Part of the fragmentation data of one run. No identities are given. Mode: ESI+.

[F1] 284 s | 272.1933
130.0589 : 0.063
146.0624 : 0.113
147.0603 : 0.050
148.0669 : 0.079
159.0654 : 0.423
160.0719 : 0.124
162.0486 : 0.083
168.0804 : 0.099
169.0936 : 0.068
172.0770 : 0.239
173.0761 : 0.061
174.0820 : 0.059
175.0603 : 0.392
180.0747 : 0.050
184.0726 : 0.381
185.0844 : 0.173
186.0630 : 0.137
187.0622 : 0.122
188.0692 : 0.194
199.0963 : 0.086
200.1139 : 0.059
202.0935 : 0.140
209.9799 : 0.063
213.0762 : 0.059
214.0730 : 0.090
226.0235 : 0.074
270.1820 : 0.534
272.1958 : 1.000

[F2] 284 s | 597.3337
130.0589 : 0.051
153.1198 : 0.053
170.9970 : 0.055
196.0858 : 0.066
203.0216 : 0.157
205.0218 : 0.055
207.0071 : 0.051
245.0289 : 0.140
272.1385 : 0.049
281.1342 : 0.089
284.1995 : 0.228
285.0752 : 0.057
296.1912 : 0.059
298.2131 : 0.099
306.2357 : 0.063
308.1644 : 0.076
310.1747 : 0.057
312.1972 : 0.080
314.2129 : 1.000
315.2166 : 0.150
319.1382 : 0.051
331.1392 : 0.059
335.1300 : 0.049
397.2372 : 0.080
409.1681 : 0.101
409.8572 : 0.057
433.2549 : 0.053
561.2893 : 0.080

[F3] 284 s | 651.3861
83.0826 : 0.039
85.0308 : 0.040
111.1202 : 0.039
113.0622 : 0.041
125.1271 : 0.058
135.1168 : 0.354
136.1199 : 0.054
153.1256 : 1.000
154.1276 : 0.096
157.0489 : 0.062
165.0566 : 0.037
171.0685 : 0.051
171.1366 : 0.997
172.1426 : 0.072
173.1375 : 0.044
189.1484 : 0.205
190.1511 : 0.037
201.0708 : 0.098
220.0549 : 0.037
239.0936 : 0.103
257.1051 : 0.103
275.1110 : 0.121
276.1172 : 0.043
293.1255 : 0.101
318.1395 : 0.045
365.1197 : 0.039
393.8348 : 0.038
395.6585 : 0.042

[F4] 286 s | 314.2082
130.0639 : 0.034
146.0596 : 0.100
158.0602 : 0.098
159.0677 : 0.385
160.0731 : 0.083
162.0564 : 0.135
171.0639 : 0.033
172.0762 : 0.245
173.0766 : 0.038
174.0538 : 0.165
175.0613 : 0.286
176.0663 : 0.081
183.0676 : 0.047
184.0754 : 0.224
185.0824 : 0.058
186.0865 : 0.067
188.0706 : 0.143
196.0728 : 0.064
198.0912 : 0.138
199.0995 : 0.040
200.1025 : 0.044
210.0903 : 0.033
212.1071 : 0.066
245.1057 : 0.054
263.1216 : 0.035
296.2021 : 0.064
312.2284 : 0.220
314.2121 : 1.000

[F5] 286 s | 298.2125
120.0393 : 0.027
130.0663 : 0.019
159.0675 : 0.641
160.0683 : 0.060
162.0569 : 0.025
172.0759 : 0.353
173.0778 : 0.106
174.0826 : 0.015
175.0597 : 0.037
183.0666 : 0.102
184.0755 : 0.127
185.0856 : 0.073
186.0895 : 0.092
196.0755 : 0.080
197.0772 : 0.037
198.0964 : 0.055
200.0962 : 0.015
201.1072 : 0.023
202.0846 : 0.015
205.0677 : 0.016
210.0901 : 0.237
211.0956 : 0.066
212.1083 : 0.066
224.1055 : 0.040
226.1219 : 0.040
245.1067 : 0.015
296.2018 : 0.328
298.2170 : 1.000

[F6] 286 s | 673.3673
153.0489 : 0.080
153.1249 : 0.131
169.0441 : 0.220
187.0525 : 0.087
211.1262 : 0.440
212.1378 : 0.073
228.0599 : 0.073
243.0453 : 0.101
245.0290 : 0.077
250.0310 : 0.073
282.1450 : 0.075
315.1054 : 0.518
316.0912 : 0.087
331.1425 : 0.084
333.1107 : 0.112
357.1859 : 0.145
380.7522 : 0.096
381.2587 : 1.000
382.2738 : 0.124
391.1522 : 0.117
409.1780 : 0.105
455.7092 : 0.096
503.2572 : 0.234
504.2454 : 0.136
527.3174 : 0.419
528.3199 : 0.248
537.2537 : 0.141
673.3712 : 0.991

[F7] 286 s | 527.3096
71.0469 : 0.082
169.0358 : 0.056
171.0556 : 0.045
171.1390 : 0.061
185.0875 : 0.075
187.0525 : 0.075
202.1390 : 0.092
207.0349 : 0.096
211.1303 : 0.507
212.1401 : 0.063
219.0163 : 0.063
261.1790 : 0.068
263.1089 : 0.110
280.1784 : 0.054
287.1132 : 0.054
331.1400 : 0.047
339.1683 : 0.070
357.1886 : 0.582
358.1913 : 0.258
359.1884 : 0.082
381.2593 : 0.688
382.2605 : 0.127
383.2688 : 0.047
395.0759 : 0.063
525.2169 : 0.066
527.3162 : 1.000

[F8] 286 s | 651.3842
71.0469 : 0.032
83.0849 : 0.023
85.0251 : 0.048
93.0709 : 0.042
107.0843 : 0.032
111.0507 : 0.025
111.1147 : 0.032
125.1338 : 0.049
129.0566 : 0.041
135.1143 : 0.120
147.0625 : 0.048
153.1272 : 1.000
154.1288 : 0.091
155.1299 : 0.022
171.0702 : 0.051
171.1370 : 0.597
172.1435 : 0.077
189.1469 : 0.094
199.1685 : 0.031
221.0839 : 0.022
239.0942 : 0.075
257.0964 : 0.026
275.1127 : 0.042
277.1035 : 0.023
293.1212 : 0.055
294.9970 : 0.023
455.1923 : 0.024
548.0734 : 0.027

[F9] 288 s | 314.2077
130.0637 : 0.042
146.0570 : 0.271
147.0622 : 0.061
158.0566 : 0.077
159.0652 : 0.485
160.0699 : 0.115
161.0701 : 0.061
162.0537 : 0.080
172.0742 : 0.402
173.0806 : 0.120
174.0558 : 0.234
175.0627 : 0.759
176.0638 : 0.202
183.0675 : 0.064
184.0751 : 0.154
185.0840 : 0.069
186.0645 : 0.114
188.0696 : 0.253
189.0744 : 0.096
198.0891 : 0.149
202.0845 : 0.092
210.0923 : 0.060
212.1054 : 0.051
216.1012 : 0.084
230.1176 : 0.056
245.1061 : 0.100
296.1944 : 0.072
312.2310 : 1.000

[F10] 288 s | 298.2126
159.0674 : 0.873
160.0762 : 0.148
161.0443 : 0.046
168.0745 : 0.052
172.0756 : 1.000
173.0816 : 0.107
174.0532 : 0.037
175.0640 : 0.084
176.0773 : 0.039
184.0758 : 0.616
185.0811 : 0.228
186.0862 : 0.200
187.0985 : 0.051
188.0728 : 0.060
198.0928 : 0.108
199.0895 : 0.049
200.1113 : 0.049
210.0955 : 0.059
211.0965 : 0.038
212.0988 : 0.054
213.1070 : 0.052
214.0860 : 0.050
221.0682 : 0.037
224.1114 : 0.036
227.0942 : 0.046
240.1426 : 0.035
263.1114 : 0.035
296.1993 : 0.269

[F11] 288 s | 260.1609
133.0566 : 0.027
145.0883 : 0.036
146.0636 : 0.064
147.0666 : 0.054
149.0694 : 0.029
159.0563 : 0.045
160.0670 : 0.029
162.0570 : 0.045
172.0743 : 0.041
175.0625 : 1.000
176.0663 : 0.076
184.0744 : 0.048
186.0554 : 0.112
188.0740 : 0.135
189.0806 : 0.072
202.0938 : 0.029
214.1252 : 0.036
242.1519 : 0.050
258.1437 : 0.104

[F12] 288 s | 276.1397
125.0632 : 0.061
130.0736 : 0.087
133.0492 : 0.059
146.0607 : 0.101
147.0728 : 0.066
149.0275 : 0.066
159.0686 : 0.071
160.0670 : 0.080
175.0620 : 0.465
176.0688 : 0.238
186.0862 : 0.045
187.0265 : 0.080
188.0740 : 0.175
189.0806 : 0.071
192.0636 : 0.120
202.0962 : 0.127
203.0555 : 0.047
215.0911 : 0.083
217.0596 : 0.052
235.0923 : 0.061
258.1491 : 0.064
260.1603 : 0.064
273.1916 : 0.085
274.1822 : 1.000

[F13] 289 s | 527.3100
85.0192 : 0.090
159.0204 : 0.094
170.0568 : 0.072
187.0586 : 0.143
188.0653 : 0.118
211.1293 : 0.863
212.1331 : 0.109
213.1045 : 0.062
260.1657 : 0.078
269.1086 : 0.081
288.1187 : 0.059
301.1599 : 0.059
303.1389 : 0.106
306.1543 : 0.106
318.1173 : 0.090
321.3428 : 0.062
329.1231 : 0.075
347.4117 : 0.090
354.2888 : 0.065
357.1829 : 0.633
358.1911 : 0.146
380.0190 : 0.062
381.2600 : 1.000
382.2682 : 0.146
383.2639 : 0.094
415.2437 : 0.094
433.2638 : 0.153
437.2717 : 0.072

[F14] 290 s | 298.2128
145.0530 : 0.013
146.0623 : 0.015
153.0728 : 0.008
154.8602 : 0.009
158.0607 : 0.015
159.0673 : 0.296
160.0735 : 0.064
168.0788 : 0.047
169.0852 : 0.007
172.0742 : 0.232
173.0851 : 0.020
175.0643 : 0.017
183.0641 : 0.016
184.0751 : 0.338
185.0818 : 0.160
186.0932 : 0.063
187.0911 : 0.008
196.0789 : 0.025
198.0876 : 0.028
199.0973 : 0.022
202.0890 : 0.008
210.0920 : 0.023
228.1426 : 0.009
236.1981 : 0.008
256.1765 : 0.013
294.3190 : 0.007
296.2017 : 0.065
298.2172 : 1.000

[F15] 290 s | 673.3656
85.0191 : 0.086
127.0384 : 0.086
185.0184 : 0.155
187.0353 : 0.111
209.0854 : 0.089
211.1303 : 0.205
217.0119 : 0.105
224.0733 : 0.069
235.1315 : 0.075
315.1055 : 0.790
331.1439 : 0.072
332.1270 : 0.094
333.1151 : 0.186
339.2156 : 0.072
357.1889 : 0.147
381.2586 : 0.906
382.2664 : 0.294
383.2747 : 0.139
403.0345 : 0.078
501.1911 : 0.066
503.2378 : 0.388
527.3147 : 0.271
528.3428 : 0.083
537.2136 : 0.100
539.2346 : 0.105
562.3118 : 0.075
613.2343 : 0.111
673.3737 : 1.000

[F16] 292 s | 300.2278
144.0769 : 0.012
158.0582 : 0.023
159.0681 : 0.697
160.0721 : 0.069
168.0796 : 0.079
169.0853 : 0.015
172.0758 : 0.395
173.0798 : 0.096
175.0623 : 0.030
183.0660 : 0.014
184.0753 : 0.467
185.0826 : 0.229
186.0872 : 0.126
187.0923 : 0.019
198.0917 : 0.070
214.1188 : 0.030
242.1518 : 0.014
298.2176 : 1.000

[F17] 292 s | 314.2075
146.0607 : 0.111
147.0668 : 0.038
156.0761 : 0.038
158.0589 : 0.064
159.0672 : 0.435
160.0722 : 0.080
161.0518 : 0.023
162.0558 : 0.131
172.0753 : 0.208
174.0565 : 0.119
175.0632 : 0.437
176.0689 : 0.036
184.0749 : 0.094
185.0850 : 0.025
186.0874 : 0.100
188.0720 : 0.252
189.0721 : 0.031
198.0926 : 0.095
200.1058 : 0.031
202.0908 : 0.030
209.0852 : 0.030
212.1047 : 0.030
227.0983 : 0.034
245.1060 : 0.085
296.2059 : 0.023
298.2144 : 0.058
312.2303 : 0.266
314.2121 : 1.000

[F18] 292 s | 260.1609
130.0663 : 0.067
146.0593 : 0.221
147.0655 : 0.073
148.0670 : 0.086
149.9968 : 0.054
158.0599 : 0.111
174.0615 : 0.059
175.0647 : 1.000
176.0742 : 0.132
186.0513 : 0.129
188.0739 : 0.199
189.0805 : 0.111
208.0817 : 0.057
242.1518 : 0.073
252.9595 : 0.084
258.1528 : 0.065

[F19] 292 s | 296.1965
105.0297 : 0.015
145.0498 : 0.034
146.0588 : 0.016
158.0608 : 0.040
159.0674 : 0.282
160.0686 : 0.056
168.0798 : 0.074
169.0855 : 0.015
172.0753 : 0.422
173.0831 : 0.055
176.0687 : 0.018
177.0427 : 0.015
183.0653 : 0.039
184.0751 : 1.000
185.0827 : 0.407
186.0902 : 0.134
195.0075 : 0.016
196.0759 : 0.022
197.0900 : 0.024
198.0914 : 0.153
199.0990 : 0.029
200.1013 : 0.024
210.0922 : 0.123
211.0915 : 0.050
212.1071 : 0.026
240.1424 : 0.026
256.1762 : 0.015
296.1995 : 0.232

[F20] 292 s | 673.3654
73.0269 : 0.118
129.0506 : 0.115
137.1311 : 0.095
179.1609 : 0.089
181.0428 : 0.092
209.0299 : 0.108
211.1301 : 0.118
221.0650 : 0.102
264.0610 : 0.105
269.0428 : 0.108
308.1689 : 0.089
315.1049 : 0.715
317.1099 : 0.082
329.1248 : 0.095
333.1138 : 0.151
357.1930 : 0.193
373.1414 : 0.167
381.2579 : 1.000
382.2643 : 0.125
387.0341 : 0.092
401.2701 : 0.102
409.1740 : 0.161
503.2404 : 0.649
504.2489 : 0.118
505.2370 : 0.089
527.3195 : 0.338
528.3211 : 0.272
529.3297 : 0.092

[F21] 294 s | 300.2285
145.0438 : 0.013
159.0681 : 0.500
160.0713 : 0.068
161.0751 : 0.019
168.0783 : 0.062
169.0788 : 0.022
172.0763 : 0.372
173.0821 : 0.081
175.0611 : 0.015
184.0755 : 0.309
185.0816 : 0.205
186.0883 : 0.142
198.0893 : 0.050
199.0996 : 0.012
200.1091 : 0.012
214.1261 : 0.016
298.2181 : 1.000

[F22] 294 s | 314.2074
132.0439 : 0.032
146.0598 : 0.063
158.0607 : 0.114
159.0671 : 0.404
160.0703 : 0.063
162.0551 : 0.162
172.0762 : 0.185
173.0835 : 0.036
174.0549 : 0.064
175.0619 : 0.289
176.0728 : 0.025
183.0700 : 0.067
184.0752 : 0.203
185.0823 : 0.051
186.0865 : 0.112
188.0695 : 0.110
198.0917 : 0.273
199.0937 : 0.062
200.1016 : 0.027
202.0847 : 0.038
212.1093 : 0.043
226.1181 : 0.046
240.1377 : 0.027
245.1063 : 0.030
254.1565 : 0.032
298.2162 : 0.026
312.2279 : 0.154
314.2120 : 1.000

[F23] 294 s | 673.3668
71.0469 : 0.054
151.0448 : 0.038
169.0385 : 0.034
173.0120 : 0.060
187.0549 : 0.045
203.0192 : 0.076
211.1293 : 0.087
245.0351 : 0.063
263.0489 : 0.084
305.1219 : 0.039
315.1071 : 0.392
316.1093 : 0.097
317.1325 : 0.047
331.1346 : 0.047
333.1180 : 0.079
357.1938 : 0.102
358.1867 : 0.045
381.2628 : 0.639
382.2643 : 0.146
383.2690 : 0.042
391.1544 : 0.053
433.1628 : 0.046
503.2487 : 0.140
504.2486 : 0.135
527.3138 : 0.208
528.3144 : 0.038
537.2186 : 0.104
673.3754 : 1.000

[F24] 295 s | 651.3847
83.0474 : 0.015
85.0243 : 0.015
95.0791 : 0.016
97.0633 : 0.021
107.0865 : 0.012
109.1018 : 0.015
111.0433 : 0.030
111.1137 : 0.044
129.0543 : 0.027
135.1176 : 0.212
147.0660 : 0.026
153.0555 : 0.032
153.1265 : 1.000
154.1301 : 0.088
157.0524 : 0.018
171.0663 : 0.047
171.1371 : 0.710
172.1415 : 0.095
189.1471 : 0.087
195.0645 : 0.014
201.0769 : 0.013
239.0906 : 0.104
240.0908 : 0.025
257.1002 : 0.017
275.1128 : 0.043
293.1209 : 0.056
341.2646 : 0.029
342.2723 : 0.024

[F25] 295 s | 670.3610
85.0280 : 0.263
153.1241 : 0.127
169.0442 : 0.132
171.0650 : 0.165
171.1370 : 0.258
173.0120 : 0.132
177.0089 : 0.122
185.0183 : 0.283
191.0226 : 0.170
211.1271 : 0.271
221.0398 : 0.132
227.0905 : 0.122
228.0889 : 0.149
245.0344 : 0.187
245.1076 : 0.235
305.1235 : 0.154
315.1036 : 0.737
329.1302 : 0.147
331.1487 : 0.203
347.1421 : 0.205
357.1993 : 0.160
381.2605 : 1.000
391.1618 : 0.291
409.1743 : 0.134
503.2393 : 0.481
527.3290 : 0.377
537.2232 : 0.256
561.2943 : 0.332

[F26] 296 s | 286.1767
118.0666 : 0.027
130.0632 : 0.025
142.0564 : 0.014
146.0594 : 0.152
147.0660 : 0.112
159.0687 : 0.054
162.0562 : 0.025
172.0735 : 0.032
173.0876 : 0.018
174.0557 : 0.079
175.0634 : 0.885
176.0673 : 0.111
177.0716 : 0.018
185.0791 : 0.016
186.0562 : 1.000
187.0594 : 0.138
188.0693 : 0.174
189.0781 : 0.099
192.0638 : 0.025
198.0949 : 0.014
200.0666 : 0.079
201.0786 : 0.033
202.0864 : 0.100
203.0920 : 0.028
204.0218 : 0.016
210.0913 : 0.025
214.0856 : 0.063
235.8065 : 0.014

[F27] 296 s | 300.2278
120.0395 : 0.017
130.0667 : 0.020
146.0593 : 0.026
158.0574 : 0.033
159.0679 : 0.416
160.0713 : 0.068
161.0727 : 0.012
168.0823 : 0.058
170.0591 : 0.016
172.0760 : 0.352
173.0828 : 0.061
174.0834 : 0.032
175.0639 : 0.035
184.0770 : 0.308
185.0804 : 0.203
186.0893 : 0.113
187.0887 : 0.042
196.0863 : 0.011
199.0979 : 0.014
200.1034 : 0.021
214.1230 : 0.012
255.1879 : 0.014
298.2176 : 1.000

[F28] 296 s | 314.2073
130.0666 : 0.026
146.0575 : 0.098
147.0653 : 0.029
158.0614 : 0.019
158.9964 : 0.019
159.0671 : 0.577
160.0694 : 0.126
162.0538 : 0.041
172.0756 : 0.361
173.0803 : 0.039
174.0599 : 0.027
175.0625 : 0.201
176.0695 : 0.064
184.0756 : 0.091
186.0903 : 0.130
188.0703 : 0.174
189.0740 : 0.042
196.0773 : 0.019
198.0923 : 0.076
200.0942 : 0.023
201.0998 : 0.016
214.1204 : 0.055
226.1032 : 0.017
227.0929 : 0.034
245.1071 : 0.052
263.1181 : 0.033
264.1235 : 0.023
312.2319 : 1.000

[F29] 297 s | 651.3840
69.0677 : 0.037
81.0697 : 0.027
85.0250 : 0.105
95.0818 : 0.029
97.0630 : 0.022
107.0865 : 0.031
109.0991 : 0.020
111.0418 : 0.047
111.1169 : 0.051
112.0819 : 0.026
129.0551 : 0.032
135.1163 : 0.273
147.0653 : 0.030
153.0552 : 0.045
153.1271 : 1.000
154.1303 : 0.050
165.0596 : 0.030
171.0649 : 0.050
171.1387 : 0.810
172.1384 : 0.053
181.1629 : 0.023
189.1490 : 0.125
190.1489 : 0.028
199.1694 : 0.023
201.0765 : 0.040
239.0937 : 0.133
275.1151 : 0.047
293.1221 : 0.051

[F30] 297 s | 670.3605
71.0470 : 0.104
85.0252 : 0.104
112.9880 : 0.121
147.0838 : 0.104
153.1311 : 0.107
171.1363 : 0.211
181.0345 : 0.104
189.0123 : 0.096
203.0193 : 0.139
211.1319 : 0.164
221.1063 : 0.111
237.0512 : 0.146
257.0343 : 0.104
286.1747 : 0.125
288.2055 : 0.118
295.9507 : 0.100
315.1025 : 1.000
317.1284 : 0.100
331.0709 : 0.125
339.2157 : 0.107
349.1488 : 0.164
381.2634 : 0.818
397.2460 : 0.114
409.1724 : 0.193
475.2228 : 0.121
503.2350 : 0.461
527.3188 : 0.646
537.2250 : 0.168

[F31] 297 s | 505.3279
69.0730 : 0.023
81.0640 : 0.025
93.0649 : 0.018
97.0640 : 0.049
107.0838 : 0.083
108.0931 : 0.016
109.0995 : 0.040
111.0719 : 0.025
111.1207 : 0.031
135.1154 : 0.135
136.1255 : 0.022
153.1264 : 1.000
154.1317 : 0.117
161.1334 : 0.021
171.1373 : 0.389
172.1354 : 0.077
173.1413 : 0.023
184.0486 : 0.019
243.0755 : 0.016
245.0971 : 0.021
248.9943 : 0.021
307.2189 : 0.013
368.3309 : 0.033
386.7714 : 0.034
435.1687 : 0.015
484.2977 : 0.027
499.5373 : 0.016

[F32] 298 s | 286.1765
71.0469 : 0.014
104.0457 : 0.016
115.0501 : 0.014
146.0620 : 0.109
147.0658 : 0.119
156.0761 : 0.036
158.0573 : 0.028
159.0686 : 0.015
161.0473 : 0.014
162.0548 : 0.039
172.0792 : 0.025
174.0525 : 0.054
175.0638 : 0.891
176.0674 : 0.067
184.0728 : 0.026
185.0805 : 0.014
186.0555 : 1.000
187.0581 : 0.110
188.0694 : 0.231
189.0784 : 0.073
192.0636 : 0.019
198.0905 : 0.031
199.0657 : 0.017
200.0721 : 0.082
201.0810 : 0.104
202.0827 : 0.099
214.0852 : 0.025
247.1368 : 0.014

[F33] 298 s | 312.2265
133.0475 : 0.068
146.0584 : 0.149
158.0626 : 0.044
159.0684 : 0.769
160.0739 : 0.041
161.0760 : 0.053
172.0763 : 0.472
173.0784 : 0.072
174.0555 : 0.106
175.0619 : 0.477
176.0675 : 0.094
184.0758 : 0.108
185.0811 : 0.075
186.0786 : 0.093
188.0730 : 0.217
189.0782 : 0.052
197.0781 : 0.062
198.0833 : 0.055
200.0952 : 0.051
202.0834 : 0.067
210.0915 : 0.122
214.0804 : 0.046
224.1030 : 0.058
227.0960 : 0.102
245.1063 : 0.090
263.1162 : 0.147
310.2158 : 0.329
312.2306 : 1.000

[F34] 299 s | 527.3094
129.0544 : 0.045
142.9999 : 0.048
153.1279 : 0.050
161.0119 : 0.056
169.0481 : 0.067
170.0534 : 0.048
190.0020 : 0.045
191.0226 : 0.053
198.0816 : 0.080
205.0678 : 0.048
211.1307 : 0.674
227.0932 : 0.054
245.0987 : 0.058
262.0865 : 0.043
263.1174 : 0.058
269.0981 : 0.045
293.6958 : 0.049
300.2355 : 0.069
305.1256 : 0.060
316.1082 : 0.052
355.1960 : 0.045
357.1879 : 0.767
358.1970 : 0.103
381.2620 : 1.000
382.2556 : 0.279
383.2653 : 0.083
391.1154 : 0.050
433.2556 : 0.061

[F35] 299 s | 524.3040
111.0786 : 0.141
153.1279 : 0.343
169.0424 : 0.230
177.0043 : 0.141
182.9967 : 0.206
185.0156 : 0.262
203.0957 : 0.270
211.1315 : 0.948
219.0164 : 0.439
221.1061 : 0.157
245.1003 : 0.246
263.1187 : 0.222
269.1149 : 0.141
282.1451 : 0.149
287.1102 : 0.141
298.2246 : 0.185
305.1288 : 0.185
318.1059 : 0.161
323.1392 : 0.206
329.1284 : 0.177
333.1498 : 0.145
357.1873 : 0.932
373.1867 : 0.157
381.2642 : 1.000
409.1712 : 0.190
410.1805 : 0.177
416.2054 : 0.185
433.2457 : 0.222

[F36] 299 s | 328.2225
158.0591 : 0.096
159.0669 : 0.622
160.0794 : 0.052
162.0540 : 0.060
172.0732 : 1.000
173.0795 : 0.259
174.0674 : 0.055
175.0628 : 0.270
177.0768 : 0.063
183.0679 : 0.055
184.0729 : 0.171
186.0890 : 0.063
188.0700 : 0.077
190.0260 : 0.085
196.0797 : 0.100
198.0945 : 0.052
199.0913 : 0.149
200.0992 : 0.075
202.0883 : 0.110
203.0858 : 0.055
210.0819 : 0.052
212.1100 : 0.083
215.1191 : 0.060
216.1046 : 0.130
260.7467 : 0.060
286.1852 : 0.052
325.2314 : 0.110
326.2493 : 0.716

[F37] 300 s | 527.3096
95.0926 : 0.052
100.9675 : 0.053
123.0045 : 0.045
133.1007 : 0.047
153.1279 : 0.079
187.0573 : 0.085
188.0653 : 0.062
201.0350 : 0.049
203.0282 : 0.046
211.1307 : 0.717
227.0896 : 0.103
245.0348 : 0.103
263.1154 : 0.114
265.1187 : 0.046
287.1133 : 0.062
300.2365 : 0.053
305.1277 : 0.069
314.1054 : 0.073
317.1218 : 0.052
331.1372 : 0.052
357.1898 : 0.871
358.1894 : 0.221
359.2007 : 0.070
381.2589 : 1.000
382.2596 : 0.206
383.2643 : 0.069
409.1613 : 0.055
433.2547 : 0.075

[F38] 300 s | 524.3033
85.0273 : 0.185
101.0572 : 0.130
116.9793 : 0.118
153.1306 : 0.201
161.0119 : 0.118
171.1329 : 0.232
179.0245 : 0.138
185.0096 : 0.201
190.1514 : 0.134
203.0887 : 0.287
211.1279 : 1.000
227.0120 : 0.134
232.1267 : 0.138
239.0277 : 0.126
245.0959 : 0.472
263.0497 : 0.228
269.1041 : 0.142
281.1244 : 0.217
287.1249 : 0.142
298.2108 : 0.240
329.1341 : 0.248
331.1558 : 0.138
332.1268 : 0.138
357.1889 : 0.874
381.2604 : 0.858
415.2328 : 0.173
433.2336 : 0.256
487.8245 : 0.177

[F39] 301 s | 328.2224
120.0463 : 0.034
145.0423 : 0.021
158.0591 : 0.051
159.0681 : 0.266
160.0742 : 0.082
162.0489 : 0.029
172.0754 : 0.517
173.0809 : 0.181
174.0543 : 0.024
175.0630 : 0.078
184.0791 : 0.077
185.0703 : 0.024
186.0875 : 0.106
187.0962 : 0.020
188.0653 : 0.056
199.0916 : 0.035
200.1142 : 0.019
201.1164 : 0.021
202.0873 : 0.021
203.0918 : 0.020
211.0994 : 0.020
214.1234 : 0.061
226.1293 : 0.026
228.1291 : 0.020
238.1219 : 0.019
271.1305 : 0.026
325.2351 : 0.070
326.2473 : 1.000

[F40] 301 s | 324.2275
145.0500 : 0.051
146.0517 : 0.046
154.0679 : 0.054
156.0761 : 0.045
158.0915 : 0.046
159.0683 : 0.494
160.0690 : 0.074
167.0693 : 0.043
168.0925 : 0.054
172.0732 : 1.000
173.0812 : 0.221
182.0933 : 0.054
183.0685 : 0.110
184.0748 : 0.404
185.0831 : 0.235
186.0880 : 0.279
190.0265 : 0.068
196.1062 : 0.067
197.0870 : 0.076
198.0898 : 0.735
199.0973 : 0.113
200.0942 : 0.050
203.0282 : 0.053
208.0726 : 0.045
210.0930 : 0.090
211.0928 : 0.048
212.1059 : 0.042
223.1200 : 0.042

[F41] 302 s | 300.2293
158.0601 : 0.026
159.0684 : 1.000
160.0725 : 0.099
168.0809 : 0.033
172.0760 : 0.699
173.0807 : 0.153
184.0765 : 0.342
185.0814 : 0.178
186.0908 : 0.118
198.0918 : 0.037
199.0931 : 0.023
200.1043 : 0.025
214.1231 : 0.038
298.2174 : 0.692

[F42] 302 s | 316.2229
130.0636 : 0.029
133.0492 : 0.022
146.0583 : 0.114
158.0564 : 0.070
159.0680 : 1.000
160.0656 : 0.103
162.0541 : 0.267
163.0566 : 0.032
171.0306 : 0.031
172.0742 : 0.308
173.0840 : 0.033
174.0538 : 0.125
175.0613 : 0.479
176.0676 : 0.091
184.0744 : 0.036
186.0901 : 0.285
187.0871 : 0.030
188.0691 : 0.228
189.0788 : 0.150
190.0872 : 0.025
200.1027 : 0.043
201.1147 : 0.042
214.1249 : 0.083
245.1107 : 0.034
258.2157 : 0.029
298.2220 : 0.059
299.2232 : 0.043
314.2126 : 0.847

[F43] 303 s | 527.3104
169.0471 : 0.116
177.0076 : 0.037
183.0036 : 0.047
187.0589 : 0.060
201.0046 : 0.034
209.0843 : 0.041
211.1308 : 0.535
219.0197 : 0.046
221.1057 : 0.103
236.0020 : 0.034
245.0302 : 0.052
245.1029 : 0.046
259.1537 : 0.040
263.0569 : 0.056
263.1154 : 0.064
287.1187 : 0.039
293.1935 : 0.033
300.2326 : 0.071
303.0933 : 0.039
305.1226 : 0.067
357.1895 : 0.641
358.1995 : 0.055
381.2614 : 0.778
382.2672 : 0.125
383.2814 : 0.060
417.1942 : 0.032
433.2439 : 0.051
527.3156 : 1.000

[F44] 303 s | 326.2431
146.0298 : 0.047
153.0726 : 0.043
158.0611 : 0.045
159.0677 : 0.609
160.0712 : 0.168
162.0523 : 0.035
167.0692 : 0.036
172.0750 : 1.000
173.0767 : 0.268
176.0705 : 0.058
182.0950 : 0.041
183.0716 : 0.054
184.0744 : 0.391
185.0834 : 0.177
186.0903 : 0.124
190.0366 : 0.037
196.0707 : 0.052
198.0917 : 0.663
199.0981 : 0.058
200.1060 : 0.123
201.1173 : 0.074
210.0950 : 0.062
212.1073 : 0.050
225.1144 : 0.044
254.1440 : 0.051
271.1829 : 0.036
273.8345 : 0.036
324.2337 : 0.926

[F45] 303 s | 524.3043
120.0323 : 0.083
124.9885 : 0.096
153.1279 : 0.152
169.0471 : 0.163
171.1390 : 0.134
177.0004 : 0.094
203.0963 : 0.096
211.1312 : 1.000
216.1206 : 0.091
227.0932 : 0.139
245.0342 : 0.214
263.0392 : 0.136
263.1193 : 0.158
269.1024 : 0.086
270.1028 : 0.088
271.1351 : 0.174
287.1146 : 0.430
305.1329 : 0.126
313.1174 : 0.102
329.1443 : 0.107
357.1843 : 0.778
381.2593 : 0.965
382.2517 : 0.115
397.2211 : 0.107
406.2525 : 0.088
410.1701 : 0.107
415.2299 : 0.211
416.2308 : 0.184

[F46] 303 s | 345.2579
131.0642 : 0.073
153.1279 : 0.086
158.0572 : 0.066
159.0663 : 0.213
160.0751 : 0.120
163.9776 : 0.061
172.0755 : 0.438
175.0602 : 0.110
176.0688 : 0.071
186.0896 : 0.203
198.0995 : 0.061
211.1013 : 0.081
217.0493 : 0.064
219.1768 : 0.073
230.1445 : 0.083
241.2346 : 0.068
242.1566 : 0.083
242.2312 : 0.071
243.2144 : 0.068
244.1340 : 0.100
252.1420 : 0.076
254.1501 : 0.064
258.1491 : 0.144
282.1772 : 0.176
324.2398 : 0.061
325.2302 : 0.061
342.2430 : 1.000
343.2483 : 0.655

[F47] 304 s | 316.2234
132.0436 : 0.034
145.0556 : 0.035
146.0597 : 0.155
147.0626 : 0.045
156.0839 : 0.032
159.0676 : 1.000
160.0675 : 0.204
162.0546 : 0.236
166.9949 : 0.030
172.0741 : 0.430
173.0823 : 0.095
174.0571 : 0.082
175.0620 : 0.394
176.0681 : 0.090
185.0581 : 0.034
186.0910 : 0.323
187.0915 : 0.030
188.0690 : 0.180
189.0770 : 0.073
202.0843 : 0.123
214.1220 : 0.084
221.1058 : 0.037
245.1036 : 0.096
246.1066 : 0.048
256.1657 : 0.041
298.2179 : 0.080
299.2212 : 0.031
314.2116 : 0.677

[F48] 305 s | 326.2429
146.0321 : 0.023
158.0570 : 0.022
159.0675 : 0.149
160.0755 : 0.056
161.0764 : 0.013
172.0735 : 0.486
173.0760 : 0.086
174.0840 : 0.020
177.0341 : 0.012
178.0335 : 0.016
182.0990 : 0.016
183.0672 : 0.050
184.0748 : 0.071
185.0810 : 0.054
186.0880 : 0.038
190.0356 : 0.015
196.0793 : 0.027
198.0917 : 0.178
199.0996 : 0.078
200.1053 : 0.020
212.1056 : 0.016
214.1256 : 0.017
224.1015 : 0.013
225.1105 : 0.017
226.1249 : 0.013
256.1615 : 0.018
324.2320 : 0.381
326.2467 : 1.000

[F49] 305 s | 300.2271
120.0391 : 0.034
130.0589 : 0.032
140.1405 : 0.033
158.0570 : 0.033
159.0666 : 0.868
160.0744 : 0.037
168.0778 : 0.086
170.0565 : 0.048
172.0739 : 0.507
173.0838 : 0.099
175.0619 : 0.044
176.0686 : 0.035
184.0739 : 0.499
185.0829 : 0.218
186.0884 : 0.138
188.0774 : 0.031
189.0453 : 0.033
190.0457 : 0.043
198.0968 : 0.036
200.1049 : 0.031
201.0799 : 0.035
202.0029 : 0.034
203.9918 : 0.031
213.1135 : 0.033
243.0550 : 0.040
245.1064 : 0.037
296.9597 : 0.049
298.2157 : 1.000

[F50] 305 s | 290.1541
104.0520 : 0.010
110.9878 : 0.012
120.0741 : 0.011
130.0589 : 0.010
133.0516 : 0.025
146.0610 : 0.012
147.0644 : 0.037
158.0615 : 0.012
159.0683 : 0.034
165.9915 : 0.014
167.0031 : 0.012
175.0618 : 0.312
176.0605 : 0.052
185.0555 : 0.014
187.0602 : 0.028
188.0660 : 0.077
189.0788 : 0.029
190.0896 : 0.012
195.0696 : 0.015
198.0185 : 0.012
202.0876 : 0.013
227.0923 : 0.043
245.1047 : 0.055
263.1161 : 0.023
282.1554 : 0.011
287.1874 : 0.033
288.1950 : 1.000
288.3304 : 0.013

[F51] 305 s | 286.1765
83.0500 : 0.028
118.0640 : 0.035
130.0734 : 0.021
143.0727 : 0.025
146.0598 : 0.150
147.0678 : 0.067
147.9971 : 0.022
158.0565 : 0.021
160.0724 : 0.028
170.0897 : 0.023
174.0562 : 0.092
175.0620 : 0.802
176.0665 : 0.104
183.0982 : 0.021
185.0756 : 0.025
186.0552 : 1.000
187.0567 : 0.122
188.0741 : 0.278
189.0820 : 0.086
190.0750 : 0.029
200.0698 : 0.068
202.0836 : 0.184
214.0935 : 0.026
215.1001 : 0.022
227.1077 : 0.026
234.2424 : 0.021
243.1165 : 0.024
284.2087 : 0.031

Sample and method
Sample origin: Pseudomonas aeruginosa
MS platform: microTOF LC
Run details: extract: ethyl acetate/methanol; genotype: transposon insertion mutant from library; strain: PA14
Data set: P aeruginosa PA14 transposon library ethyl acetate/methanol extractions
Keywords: proteomics
